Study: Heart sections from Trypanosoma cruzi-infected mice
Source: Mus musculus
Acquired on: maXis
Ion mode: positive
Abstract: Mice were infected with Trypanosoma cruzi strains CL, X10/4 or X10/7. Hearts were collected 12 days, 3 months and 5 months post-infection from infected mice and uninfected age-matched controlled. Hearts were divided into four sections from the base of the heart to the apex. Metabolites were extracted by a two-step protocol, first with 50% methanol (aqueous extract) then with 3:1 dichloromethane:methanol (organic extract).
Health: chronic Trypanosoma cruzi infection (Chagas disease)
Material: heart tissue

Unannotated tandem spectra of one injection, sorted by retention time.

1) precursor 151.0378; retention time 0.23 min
{"mz": [146.0330,130.0225,128.0211,124.9932,124.0207,123.0155,119.0391,118.0367,110.0104,106.0033,105.0054,101.0279,100.0261,96.9906,87.9949,86.9947,84.0135,83.0197,82.0162],
 "ab": [28,5,27,5,6,68,6,37,7,4,100,4,35,15,6,61,4,11,25]}

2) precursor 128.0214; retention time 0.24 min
{"mz": [128.0225,125.0151,124.0179,123.0168,118.0391,106.0067,105.0051,102.0228,101.0262,100.0249,96.9908,87.9993,86.9938,84.0838,82.0195,77.0097],
 "ab": [11,6,26,88,15,16,100,8,9,6,11,7,40,27,18,6]}

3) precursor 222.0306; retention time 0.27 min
{"mz": [195.9402,195.0338,184.0075,177.0477,154.0622,149.0215,136.0494,105.0742,104.1081,84.9124],
 "ab": [9,6,13,11,10,10,13,10,100,11]}

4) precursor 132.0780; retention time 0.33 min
{"mz": [132.0781,114.0664,90.0569,87.0811,87.0571],
 "ab": [75,5,100,8,13]}

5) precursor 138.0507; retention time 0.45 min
{"mz": [138.0507,120.0354,120.0223,119.0375,110.0373,94.0424,92.0264,82.0428],
 "ab": [27,6,4,71,100,39,7,23]}

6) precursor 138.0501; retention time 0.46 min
{"mz": [138.0493,128.0471,119.0371,111.0403,110.0372,94.0425,92.0262,82.0417],
 "ab": [14,4,62,7,100,38,7,20]}

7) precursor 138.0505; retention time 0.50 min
{"mz": [138.0499,128.0478,119.0376,110.0368,94.0424,82.0434],
 "ab": [19,5,80,100,19,19]}

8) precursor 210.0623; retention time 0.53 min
{"mz": [204.9739,204.9423,193.0728,192.0660,175.0198,174.1011,150.0486,146.0612,138.1360,132.1019,129.0249,127.0906,123.0589,118.0669,117.0555,114.0009,113.0038,91.0573,86.0984,84.0803,80.0232],
 "ab": [5,5,7,5,10,5,5,19,6,14,9,9,9,10,7,4,35,8,100,4,6]}

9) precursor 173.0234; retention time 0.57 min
{"mz": [158.0926,154.9478,151.0347,149.9375,138.9316,129.0939,124.9967,118.9247,118.8675,117.0040,102.9702,98.9874,88.9550,85.0849,84.9640],
 "ab": [14,8,17,11,5,12,12,12,5,18,11,100,8,13,15]}

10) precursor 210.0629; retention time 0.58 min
{"mz": [206.9367,188.9272,163.0432,157.0161,139.0098,138.0930,132.1057,132.0469,129.0222,128.0548,125.0786,120.0467,114.0945,114.0626,113.0024,100.0754,95.0702,92.0541,87.1040,86.0989,81.0703],
 "ab": [4,5,8,5,8,6,36,7,14,4,7,6,5,6,5,5,5,11,6,100,5]}

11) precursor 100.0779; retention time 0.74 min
{"mz": [100.0779,82.0657],
 "ab": [100,11]}

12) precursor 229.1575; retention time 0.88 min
{"mz": [229.1588,143.0921,142.0898,131.9779,116.0746,114.0935,114.0589,113.0218,98.0623,96.0831,85.0308],
 "ab": [100,4,63,3,8,9,11,3,10,8,8]}

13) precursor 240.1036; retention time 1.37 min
{"mz": [240.1049,229.9010,219.0564,210.9622,196.1153,194.0959,193.0882,190.9534,167.0502,136.9063,130.0672,129.0716,128.0642,123.0853,121.0790,111.0739,110.0611,105.0343,103.0589,89.0612],
 "ab": [100,10,14,10,11,10,14,15,12,12,13,13,9,12,8,12,9,5,13,12]}

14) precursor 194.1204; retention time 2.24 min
{"mz": [194.1206,190.9579,135.0459,116.9671,108.0433,107.9441,107.0531,107.0270,106.9846,105.0721,98.0645],
 "ab": [24,11,54,11,16,10,100,4,9,24,8]}

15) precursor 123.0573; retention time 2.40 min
{"mz": [123.0574,106.0300,96.0490,80.0528],
 "ab": [100,10,25,50]}

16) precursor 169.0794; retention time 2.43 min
{"mz": [169.0807,125.0688,113.0663,109.0306,81.0353],
 "ab": [100,12,12,6,12]}

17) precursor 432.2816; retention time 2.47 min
{"mz": [430.2679,415.2475,404.1716,305.1492,266.0504,244.8893,211.0857,206.1559,197.1356,184.0767,180.0831,130.0712,129.1051,127.0314,125.0005,120.0830,119.0935,119.0533,107.0757,107.0536,104.1089,97.0128,96.0844,89.0618,86.1008,85.0144,84.0481,79.0577],
 "ab": [20,20,20,22,20,20,20,19,31,49,21,19,31,19,36,100,18,18,19,19,29,18,18,65,51,29,43,27]}

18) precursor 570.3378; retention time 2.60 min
{"mz": [570.3362,552.3368,534.3165,452.2403,185.0795,184.0745,125.0023,105.1120,105.0701,104.1084,98.9840,86.0984],
 "ab": [18,7,5,5,4,100,41,5,5,36,7,47]}

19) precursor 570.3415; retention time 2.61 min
{"mz": [570.3392,552.3351,534.3173,184.0749,143.0173,125.0006,109.1004,104.1082,98.9852,93.0728,86.0984,84.0470,76.0241],
 "ab": [23,7,5,100,5,53,4,32,5,7,42,7,4]}

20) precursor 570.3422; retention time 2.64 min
{"mz": [570.3421,568.3222,269.1778,186.0836,185.0806,184.0758,125.0011,104.1094,98.9855,86.0987],
 "ab": [9,10,5,4,5,100,33,32,7,45]}

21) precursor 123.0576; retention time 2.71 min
{"mz": [123.0587,95.0885,80.0517,78.0334],
 "ab": [71,17,100,10]}

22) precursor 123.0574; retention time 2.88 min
{"mz": [123.0569,106.0321,96.0450,81.0484,80.0520],
 "ab": [100,4,11,3,77]}

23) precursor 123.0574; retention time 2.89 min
{"mz": [123.0577,105.0490,96.0487,80.0516,78.0335],
 "ab": [100,4,11,63,12]}

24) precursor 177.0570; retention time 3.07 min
{"mz": [150.0287,149.0244,121.0336,111.0445,93.0348],
 "ab": [22,100,55,8,7]}

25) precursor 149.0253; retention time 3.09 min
{"mz": [149.0258,122.0393,121.0343,112.0512,111.0440,93.0348],
 "ab": [100,5,74,4,7,16]}

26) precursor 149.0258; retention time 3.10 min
{"mz": [149.0253,123.0285,121.9975,121.0354,111.0469,94.0347,93.0361,79.0566],
 "ab": [100,3,3,62,11,3,7,5]}

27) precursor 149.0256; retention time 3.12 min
{"mz": [149.0241,122.0402,121.1518,121.0342,111.0452,96.0546,95.0816,93.0741,93.0365,92.0522,85.0501,79.0551],
 "ab": [100,5,6,60,12,3,3,4,18,4,4,4]}

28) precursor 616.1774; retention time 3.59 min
{"mz": [616.1779,614.1878,558.1638,557.1639,500.1569,499.1534,498.1495,497.1415,496.1484,484.1262,483.1275,482.1071],
 "ab": [62,5,19,67,5,29,100,33,7,12,11,4]}

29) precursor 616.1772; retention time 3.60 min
{"mz": [616.1790,558.1661,557.1639,555.1674,500.1559,499.1537,498.1506,497.1452,496.1542,495.1590,483.1291,471.1242,184.0764],
 "ab": [64,21,71,5,7,37,100,35,6,4,15,5,4]}

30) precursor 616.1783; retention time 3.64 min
{"mz": [616.1793,614.1821,558.1671,557.1639,500.1584,499.1543,498.1507,497.1418,496.1603,484.1339,483.1249,482.1208,468.1037],
 "ab": [63,4,25,67,7,28,100,30,7,5,19,6,4]}

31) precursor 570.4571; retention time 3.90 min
{"mz": [570.4615,567.3364,426.3337,371.2289,369.1192,367.0771,287.1150,260.1019,233.0802,199.0905,184.0778,177.1107,173.0931,166.0817,143.0901,140.0813,134.1013,133.0893,129.1024,123.0644,120.0827,118.0663,111.0749,98.9889,91.0567,89.0623,87.0479,86.0633],
 "ab": [36,19,19,57,10,10,14,12,11,11,41,11,13,15,10,11,14,100,10,10,11,10,14,13,24,83,16,27]}

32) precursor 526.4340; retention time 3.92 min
{"mz": [526.4318,524.3743,508.3075,342.3086,341.3056,327.2047,185.0810,184.0759,177.1143,143.0126,133.0888,125.0021,116.9960,104.1091,98.9874,90.0702,89.0629,88.0414,87.1007,86.0992,79.0577],
 "ab": [7,17,4,8,30,27,6,100,5,8,12,59,4,33,37,5,20,23,6,77,4]}

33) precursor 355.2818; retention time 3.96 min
{"mz": [355.2851,336.3056,322.0182,309.1119,300.0538,272.9978,272.1607,243.1541,228.9758,201.0076,171.9987,170.9191,165.0844,146.0244,135.0819,133.9814,131.0047,129.0676,107.0479,84.0126,79.0567],
 "ab": [100,6,7,6,5,6,6,6,10,10,13,9,8,8,6,10,6,8,9,15,11]}

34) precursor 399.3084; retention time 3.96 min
{"mz": [399.3092,379.3106,354.1627,303.2390,274.2370,271.1752,244.2087,201.1704,187.0820,178.9872,173.1104,170.9061,161.1319,160.9894,154.0800,105.0696,105.0509,102.0577,84.0480,81.0756],
 "ab": [100,4,4,5,9,5,3,8,7,5,4,5,10,4,8,5,4,7,6,8]}

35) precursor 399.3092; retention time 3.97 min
{"mz": [399.3094,397.1519,382.2159,315.1721,307.0544,211.0067,197.0833,195.0989,165.0264,157.0955,151.0326,149.1359,139.0872,105.0739,95.0872],
 "ab": [100,5,8,5,6,7,4,11,5,7,7,7,6,6,9]}

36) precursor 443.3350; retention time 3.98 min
{"mz": [443.3334,440.4515,313.0126,241.1966,241.1474,230.9400,229.9364,227.0790,225.0498,203.1049,203.0053,197.1076,191.1059,185.0932,184.0747,169.0108,144.0798,135.0597,132.0785,123.0602,121.1022,114.0698,111.0785,101.0714,93.0725,88.0424,85.0642,84.0832],
 "ab": [100,6,10,5,8,6,9,6,7,5,7,10,6,7,7,6,9,6,9,9,7,9,11,9,12,6,8,9]}

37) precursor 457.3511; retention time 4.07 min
{"mz": [457.3499,455.2882,407.3227,406.3901,332.2265,327.1020,314.0659,305.1638,295.1815,277.2267,231.0756,192.9170,189.0919,176.0201,175.0154,173.0122,168.0111,153.0020,149.1061,131.0744,123.0597,109.0778,107.0870,95.0910,94.0779],
 "ab": [100,2,2,4,4,2,4,6,3,2,3,2,3,3,8,4,5,2,4,4,4,4,3,5,4]}

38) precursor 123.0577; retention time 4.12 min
{"mz": [123.0586,96.0453,80.0521,78.0371],
 "ab": [100,16,82,7]}

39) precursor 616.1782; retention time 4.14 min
{"mz": [616.1772,614.1833,558.1677,557.1646,555.1674,500.1507,499.1534,498.1502,497.1424,496.1478,484.1322,483.1261,468.1028],
 "ab": [48,6,16,53,4,6,28,100,36,9,5,13,4]}

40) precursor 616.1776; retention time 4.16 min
{"mz": [616.1777,558.1619,557.1641,499.1533,498.1498,497.1426,496.1570,484.1296,483.1256,468.1020],
 "ab": [46,18,52,36,100,35,8,8,15,4]}

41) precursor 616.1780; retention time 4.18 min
{"mz": [616.1782,558.1677,557.1646,555.1719,499.1541,498.1515,497.1428,496.1577,484.1312,483.1291],
 "ab": [46,22,56,4,35,100,42,6,7,15]}

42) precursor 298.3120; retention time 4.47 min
{"mz": [298.3149,280.2676,257.2501,190.9189,166.9219,157.9779,153.0736,139.1141,132.0571,116.9700,100.0824,91.0594,79.0562],
 "ab": [100,13,9,10,8,10,12,12,11,11,13,9,7]}

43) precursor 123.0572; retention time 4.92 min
{"mz": [123.0571,106.0312,96.0476,83.0604,80.0519],
 "ab": [100,2,17,3,52]}

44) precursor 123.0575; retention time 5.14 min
{"mz": [123.0576,106.0724,106.0335,105.0461,97.0505,96.0446,80.0523,78.0374],
 "ab": [100,2,3,4,2,6,48,7]}

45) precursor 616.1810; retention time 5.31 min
{"mz": [616.1797,614.2084,614.1725,558.1666,557.1602,555.1647,507.3334,499.1534,498.1487,497.1444,496.1486,495.1517,487.3251,484.1151,483.1291,471.1218,470.1237,467.0836,233.1776,184.0707,161.0651,95.0870,91.0543,87.0467],
 "ab": [89,4,6,44,98,8,5,51,100,40,10,8,7,5,14,9,4,4,7,5,5,5,6,12]}

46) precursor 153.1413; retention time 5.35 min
{"mz": [153.1385,138.0986,137.1022,135.0331,125.1166,111.1002,108.0809,107.0634,98.0859,96.0814],
 "ab": [100,9,10,9,11,9,9,6,6,11]}

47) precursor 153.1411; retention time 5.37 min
{"mz": [153.1392,137.0900,125.1076,115.9635,112.1052,96.0793,95.0613,92.9046,83.0661,82.0422,79.0557],
 "ab": [100,3,12,9,8,12,9,6,11,11,10]}

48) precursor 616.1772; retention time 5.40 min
{"mz": [616.1793,614.1876,559.1668,558.1707,558.1224,558.0615,557.1602,556.1747,555.1790,521.9141,500.1530,499.1543,498.1517,497.1414,496.1601,484.1289,483.1175,470.1129,467.8145,449.9510,326.2307,299.1128,170.0637,133.0730,87.0468,86.0984],
 "ab": [64,17,7,45,6,4,73,5,5,5,10,40,100,38,16,14,10,5,4,5,6,4,4,4,4,6]}

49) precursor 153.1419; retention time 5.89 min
{"mz": [153.1417,135.0354,124.0901,111.0975,110.0706,110.0381,95.0596,94.0649,83.0633,83.0185],
 "ab": [100,8,7,6,5,28,8,8,19,6]}

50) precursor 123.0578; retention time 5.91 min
{"mz": [123.0576,108.0613,96.0452,80.0515,78.0365],
 "ab": [100,4,11,89,4]}

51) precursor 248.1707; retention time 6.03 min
{"mz": [248.1741,191.1217,191.0722,190.1123,189.1199,176.1445,165.1153,148.0893,124.0892,107.0623,83.0617,81.0466],
 "ab": [5,6,8,7,4,4,5,23,100,20,4,4]}
